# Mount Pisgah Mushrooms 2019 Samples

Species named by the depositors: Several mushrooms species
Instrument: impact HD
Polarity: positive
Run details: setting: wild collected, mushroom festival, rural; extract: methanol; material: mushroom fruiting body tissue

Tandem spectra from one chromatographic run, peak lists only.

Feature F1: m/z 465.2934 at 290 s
mz[465.2932]=100
mz[381.2561]=9
mz[463.2824]=5
mz[437.2993]=4
mz[382.2531]=3
mz[184.0561]=2
mz[81.0411]=2
mz[159.0955]=2
mz[209.1179]=1
mz[348.1057]=1
mz[325.2625]=1
mz[335.2731]=1
mz[407.2497]=1
mz[183.0953]=1
mz[140.0455]=1
mz[319.2057]=1
mz[69.9054]=1

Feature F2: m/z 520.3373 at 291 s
mz[184.0548]=100
mz[104.0810]=23
mz[520.3368]=13
mz[124.9760]=6
mz[185.0585]=6
mz[86.0683]=5
mz[502.3259]=4

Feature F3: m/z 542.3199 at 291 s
mz[483.2445]=100
mz[104.0806]=35
mz[484.2466]=26
mz[146.9599]=22
mz[542.3190]=14
mz[337.2642]=13
mz[86.0680]=7
mz[485.2467]=4
mz[338.2670]=4
mz[439.2228]=3

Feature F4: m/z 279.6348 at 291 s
mz[184.0546]=100
mz[104.0807]=39
mz[112.9669]=34
mz[124.9768]=23
mz[95.0582]=19
mz[162.9258]=17
mz[130.9782]=17
mz[240.0838]=16
mz[180.9391]=16
mz[136.9090]=15
mz[86.0687]=14
mz[198.9516]=14
mz[210.9526]=10
mz[166.0416]=9
mz[228.9638]=9
mz[192.9379]=9
mz[154.9206]=8
mz[139.0099]=8
mz[224.0867]=8
mz[216.9621]=8
mz[148.9908]=6
mz[149.1110]=6

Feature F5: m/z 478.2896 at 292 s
mz[337.2647]=100
mz[338.2687]=27
mz[95.0586]=10
mz[121.0765]=10
mz[109.0749]=9
mz[133.0768]=9
mz[161.1115]=9
mz[123.0930]=8
mz[423.1789]=7
mz[435.2829]=7
mz[219.0842]=7
mz[81.0427]=6
mz[145.0834]=6
mz[253.1093]=6
mz[140.0107]=6
mz[351.1264]=5
mz[119.0598]=5
mz[312.1128]=5
mz[165.0737]=5
mz[139.0507]=5
mz[233.0970]=5
mz[476.2991]=5

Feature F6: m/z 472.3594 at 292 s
mz[236.1345]=100
mz[472.3593]=34
mz[237.1375]=11
mz[454.3497]=8
mz[455.3517]=4
mz[144.0797]=3
mz[162.0927]=3

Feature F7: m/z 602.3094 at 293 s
mz[248.0185]=100
mz[337.2632]=78
mz[186.0578]=72
mz[124.0156]=61
mz[168.0464]=42
mz[602.3128]=39
mz[584.2969]=35
mz[124.9752]=29
mz[266.0293]=28
mz[339.2788]=20
mz[338.2702]=17
mz[150.0333]=15
mz[585.2955]=14
mz[443.2546]=12
mz[322.0571]=10
mz[249.0267]=9
mz[220.0219]=9
mz[140.0472]=8
mz[187.0629]=8
mz[586.3011]=6
mz[184.0428]=5
mz[263.2307]=5

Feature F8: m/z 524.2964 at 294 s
mz[339.2800]=100
mz[184.0546]=22
mz[340.2826]=22
mz[185.0589]=9
mz[265.2393]=7
mz[352.2756]=6
mz[135.0930]=5
mz[247.2290]=4
mz[121.0762]=4
mz[83.0562]=3
mz[337.2654]=3
mz[109.0755]=3
mz[149.1113]=3

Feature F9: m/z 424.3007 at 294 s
mz[424.3002]=100
mz[124.0151]=70
mz[125.0188]=6
mz[161.1125]=3
mz[81.0412]=3
mz[199.1340]=3
mz[112.0149]=2

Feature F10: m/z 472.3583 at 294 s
mz[236.1334]=100
mz[472.3606]=45
mz[237.1365]=20
mz[454.3497]=10
mz[144.0801]=9
mz[337.2662]=9
mz[95.0570]=9
mz[469.2902]=8
mz[469.3372]=7
mz[186.0580]=5
mz[162.0934]=4
mz[229.0707]=4
mz[287.1494]=4
mz[267.1565]=4
mz[437.2768]=4
mz[179.0509]=4
mz[173.0788]=4
mz[303.2261]=4
mz[97.0377]=4

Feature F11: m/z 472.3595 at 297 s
mz[236.1349]=100
mz[472.3584]=63
mz[454.3471]=14
mz[237.1379]=14
mz[455.3517]=6
mz[144.0786]=5

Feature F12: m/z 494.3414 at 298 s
mz[407.2702]=100
mz[408.2722]=32
mz[184.0549]=24
mz[494.3372]=20
mz[391.2791]=12
mz[409.2790]=7
mz[236.1322]=7
mz[124.9731]=5
mz[266.1621]=5
mz[392.2728]=5
mz[452.2855]=4
mz[341.1305]=4
mz[191.0926]=4
mz[475.2084]=4
mz[107.0630]=3
mz[192.1263]=3

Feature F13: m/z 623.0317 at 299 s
mz[623.0319]=100
mz[540.0043]=86
mz[477.9847]=39
mz[558.0169]=29
mz[475.9887]=19
mz[393.9639]=19
mz[455.9833]=18
mz[413.9716]=14
mz[415.9673]=10
mz[541.0068]=9
mz[331.9453]=8
mz[351.9512]=7
mz[457.9771]=6
mz[289.9324]=6
mz[269.9251]=5
mz[373.9569]=5
mz[333.9414]=4
mz[353.9491]=4
mz[290.9165]=4

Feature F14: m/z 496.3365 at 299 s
mz[236.1345]=100
mz[184.0549]=97
mz[104.0807]=24
mz[337.2638]=18
mz[480.3632]=17
mz[496.3355]=12
mz[237.1393]=8
mz[124.9763]=7
mz[407.2766]=6
mz[313.2639]=6
mz[185.0584]=5
mz[478.3214]=4
mz[162.0925]=4
mz[452.2934]=3
mz[338.2666]=3
mz[481.3679]=3

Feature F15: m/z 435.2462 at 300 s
mz[337.2643]=100
mz[338.2680]=26
mz[98.9576]=22
mz[95.0582]=13
mz[263.2230]=12
mz[154.9892]=11
mz[109.0754]=8
mz[245.2126]=7
mz[173.0008]=7
mz[81.0406]=6
mz[121.0779]=6
mz[123.0936]=6
mz[161.1123]=5
mz[133.0784]=4
mz[149.1118]=4
mz[107.0596]=4
mz[147.0946]=4
mz[163.1270]=3
mz[175.1292]=3
mz[97.0742]=3
mz[93.0430]=3
mz[264.2261]=3

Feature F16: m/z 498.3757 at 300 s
mz[236.1348]=100
mz[498.3759]=48
mz[237.1381]=13
mz[480.3649]=11
mz[481.3683]=4
mz[144.0801]=4

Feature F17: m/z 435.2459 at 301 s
mz[337.2643]=100
mz[338.2658]=26
mz[98.9582]=20
mz[95.0586]=19
mz[154.9897]=16
mz[263.2251]=16
mz[109.0758]=12
mz[245.2116]=11
mz[81.0407]=10
mz[121.0768]=8
mz[173.0013]=7
mz[147.0955]=7
mz[123.0936]=7
mz[135.0931]=6
mz[151.1256]=5
mz[107.0595]=5
mz[339.2694]=5
mz[161.1124]=4
mz[133.0775]=4
mz[93.0424]=4
mz[163.1287]=4
mz[189.1454]=4

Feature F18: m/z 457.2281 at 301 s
mz[337.2658]=100
mz[338.2690]=22
mz[457.2247]=21
mz[194.9867]=13
mz[213.0702]=11
mz[120.9428]=11
mz[437.2984]=10
mz[442.3109]=9
mz[339.2694]=9
mz[95.0583]=9
mz[137.1091]=9
mz[189.0742]=8
mz[147.0961]=8
mz[359.2494]=7
mz[119.0613]=7
mz[81.0414]=7
mz[195.0609]=7
mz[353.1918]=7
mz[109.0754]=7
mz[83.0574]=7
mz[161.1128]=6
mz[245.2122]=6

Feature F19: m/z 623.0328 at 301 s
mz[623.0309]=100
mz[540.0043]=70
mz[477.9862]=29
mz[558.0159]=21
mz[393.9648]=15
mz[475.9896]=15
mz[455.9829]=11
mz[415.9671]=11
mz[413.9721]=10
mz[541.0059]=9
mz[331.9456]=8
mz[351.9517]=5

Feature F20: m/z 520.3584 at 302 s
mz[433.2869]=100
mz[184.0548]=42
mz[434.2906]=30
mz[520.3581]=20
mz[417.2911]=17
mz[418.2954]=5
mz[435.2922]=4

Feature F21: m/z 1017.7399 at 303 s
mz[520.3578]=100
mz[521.3624]=27
mz[433.2858]=26
mz[417.2951]=21
mz[522.3627]=12
mz[434.2818]=11
mz[184.0551]=10
mz[457.2291]=7
mz[498.3659]=6
mz[473.2032]=5
mz[564.2240]=5
mz[211.0832]=5

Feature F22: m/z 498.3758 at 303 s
mz[236.1346]=100
mz[498.3752]=36
mz[237.1380]=13
mz[480.3644]=9
mz[481.3687]=4
mz[144.0804]=3

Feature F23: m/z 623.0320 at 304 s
mz[623.0310]=100
mz[540.0042]=80
mz[477.9853]=27
mz[558.0151]=23
mz[475.9898]=18
mz[393.9625]=14
mz[455.9818]=12
mz[413.9721]=10
mz[331.9454]=9
mz[415.9683]=9
mz[541.0043]=8
mz[351.9524]=6
mz[457.9792]=5
mz[329.9477]=4
mz[289.9317]=4

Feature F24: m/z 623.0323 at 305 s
mz[623.0315]=100
mz[540.0038]=88
mz[477.9853]=30
mz[558.0160]=23
mz[475.9905]=20
mz[393.9635]=18
mz[455.9835]=17
mz[413.9727]=11
mz[415.9668]=11
mz[331.9444]=9
mz[541.0078]=9
mz[351.9507]=8
mz[289.9329]=6
mz[457.9784]=5
mz[291.9261]=4

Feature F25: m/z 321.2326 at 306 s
mz[179.1233]=100
mz[321.2324]=41
mz[123.0570]=34
mz[265.1673]=25
mz[180.1254]=13
mz[95.0578]=9
mz[135.0563]=8
mz[107.0579]=7
mz[109.0386]=6
mz[319.2177]=5
mz[147.0945]=5
mz[181.1426]=5
mz[179.1666]=4
mz[110.0459]=4
mz[163.0913]=4
mz[193.1388]=3

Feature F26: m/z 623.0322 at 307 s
mz[623.0317]=100
mz[540.0048]=76
mz[477.9861]=31
mz[558.0135]=26
mz[455.9814]=16
mz[393.9628]=16
mz[475.9913]=15
mz[415.9673]=10
mz[413.9719]=10
mz[331.9442]=10
mz[351.9509]=9
mz[541.0074]=8
mz[457.9764]=6
mz[289.9305]=5

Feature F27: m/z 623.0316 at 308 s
mz[623.0315]=100
mz[540.0038]=77
mz[477.9862]=31
mz[558.0153]=24
mz[393.9629]=18
mz[475.9891]=17
mz[455.9822]=14
mz[413.9703]=10
mz[415.9649]=10
mz[541.0081]=9
mz[351.9521]=8
mz[331.9445]=8
mz[289.9309]=6
mz[353.9448]=5
mz[395.9601]=4
mz[373.9557]=4
mz[457.9769]=4
mz[329.9517]=4

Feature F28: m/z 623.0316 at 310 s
mz[623.0314]=100
mz[540.0048]=77
mz[477.9860]=32
mz[558.0156]=22
mz[393.9633]=16
mz[455.9818]=15
mz[475.9907]=14
mz[413.9710]=11
mz[415.9648]=10
mz[541.0062]=8
mz[331.9451]=7
mz[351.9524]=5
mz[457.9816]=4
mz[353.9471]=4
mz[289.9321]=4

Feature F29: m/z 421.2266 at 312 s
mz[421.2274]=100
mz[321.1336]=63
mz[146.9607]=48
mz[221.0396]=27
mz[203.0290]=11
mz[322.1364]=8
mz[141.0643]=6
mz[131.0610]=4
mz[337.2006]=4
mz[147.9622]=3
mz[286.9694]=3
mz[156.0529]=2
mz[204.0295]=2

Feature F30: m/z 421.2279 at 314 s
mz[140.0118]=100
mz[281.1420]=52
mz[121.9986]=37
mz[337.1966]=29
mz[284.1671]=24
mz[321.1322]=24
mz[239.1284]=23
mz[112.0124]=19
mz[283.1605]=16
mz[201.0727]=15
mz[279.1351]=15
mz[249.1145]=14
mz[107.0631]=13
mz[155.0621]=13
mz[173.0392]=13
mz[419.2760]=13
mz[293.1424]=12
mz[239.0939]=12
mz[369.1844]=12
mz[235.1334]=12
mz[282.1459]=12
mz[145.0793]=11
